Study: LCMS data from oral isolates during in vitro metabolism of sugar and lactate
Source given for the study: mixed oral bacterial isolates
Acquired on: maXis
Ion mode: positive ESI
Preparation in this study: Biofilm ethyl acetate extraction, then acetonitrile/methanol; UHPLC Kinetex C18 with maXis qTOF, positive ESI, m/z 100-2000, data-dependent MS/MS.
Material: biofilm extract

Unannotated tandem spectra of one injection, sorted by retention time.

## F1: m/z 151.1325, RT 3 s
(151.129 37)
(149.025 8)
(148.111 11)
(137.114 6)
(136.107 27)
(135.105 100)
(134.096 47)
(133.086 6)
(132.001 14)
(131.046 6)
(121.086 15)
(120.079 10)
(119.938 7)
(119.074 11)
(118.064 7)
(108.984 7)
(107.073 7)
(90.973 7)

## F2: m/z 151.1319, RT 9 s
(151.131 28)
(136.107 14)
(135.104 100)
(134.096 30)
(120.080 13)
(110.010 4)
(94.067 4)

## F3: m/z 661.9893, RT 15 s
(661.985 10)
(659.984 100)
(616.780 3)
(536.812 3)
(527.143 4)
(458.783 5)
(380.847 3)
(378.889 3)
(370.867 4)
(344.828 4)
(338.862 5)
(277.892 3)
(258.895 4)
(219.023 7)
(203.051 4)
(186.912 5)
(174.939 4)
(158.961 4)

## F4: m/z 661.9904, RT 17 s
(659.982 100)
(538.665 8)
(502.742 8)
(492.677 9)
(481.953 8)
(462.749 8)
(454.704 8)
(397.897 9)
(365.108 9)
(312.797 10)
(306.863 13)
(296.819 10)
(284.891 16)
(260.863 15)
(254.893 10)
(219.027 13)
(203.054 10)
(164.929 14)

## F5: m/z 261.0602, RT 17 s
(261.058 100)
(245.120 3)
(245.067 3)
(244.904 3)
(243.044 5)
(229.032 25)
(228.060 4)
(226.880 3)
(203.050 7)
(201.039 2)
(198.973 3)
(187.022 3)
(164.930 30)
(156.039 2)
(142.949 9)
(141.019 3)
(140.899 2)
(125.003 3)

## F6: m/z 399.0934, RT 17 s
(301.022 6)
(300.862 19)
(290.879 7)
(277.100 6)
(261.058 10)
(221.001 10)
(220.868 7)
(219.027 12)
(218.879 10)
(182.900 18)
(180.904 100)
(175.044 7)
(164.954 10)
(164.932 13)
(162.045 8)
(142.947 7)
(129.996 8)
(98.919 11)

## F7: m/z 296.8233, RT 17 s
(281.183 11)
(214.958 11)
(206.068 13)
(204.055 11)
(203.053 100)
(202.977 11)
(202.945 9)
(200.026 11)
(196.881 18)
(181.091 12)
(180.900 12)
(174.889 23)
(164.931 10)
(152.920 10)
(115.058 10)
(115.038 16)
(114.890 10)
(98.974 11)

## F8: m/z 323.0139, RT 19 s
(321.019 10)
(288.014 5)
(281.960 5)
(270.925 6)
(233.976 5)
(231.061 6)
(214.010 5)
(204.061 5)
(203.049 10)
(190.959 5)
(163.061 6)
(156.140 7)
(142.948 100)
(136.927 10)
(136.062 5)
(127.038 5)
(124.937 19)
(97.027 5)

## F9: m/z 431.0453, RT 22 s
(431.040 100)
(413.033 18)
(385.036 20)
(312.034 22)
(310.023 29)
(250.883 15)
(250.033 15)
(248.018 18)
(212.923 15)
(204.055 17)
(175.998 17)
(173.004 17)
(164.936 19)
(158.919 15)
(156.005 14)
(147.028 34)
(114.002 15)
(110.954 14)

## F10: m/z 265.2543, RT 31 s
(258.132 10)
(223.964 8)
(216.899 9)
(197.958 10)
(189.025 9)
(183.021 8)
(177.008 8)
(175.031 8)
(169.108 12)
(158.997 14)
(146.974 8)
(143.027 8)
(137.071 9)
(136.930 17)
(136.061 100)
(119.032 32)
(118.916 8)
(97.988 8)

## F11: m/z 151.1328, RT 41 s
(151.133 16)
(136.109 9)
(135.103 100)
(134.121 6)
(134.097 51)
(132.005 12)
(131.929 5)
(131.000 6)
(124.021 6)
(120.080 12)
(110.008 5)
(104.010 5)
(100.958 5)
(98.970 5)
(95.071 4)
(86.057 6)

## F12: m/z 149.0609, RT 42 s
(149.064 4)
(137.032 6)
(136.109 12)
(135.126 9)
(135.104 100)
(134.096 55)
(132.004 16)
(131.046 4)
(120.080 19)
(117.058 6)
(110.975 5)
(106.003 7)
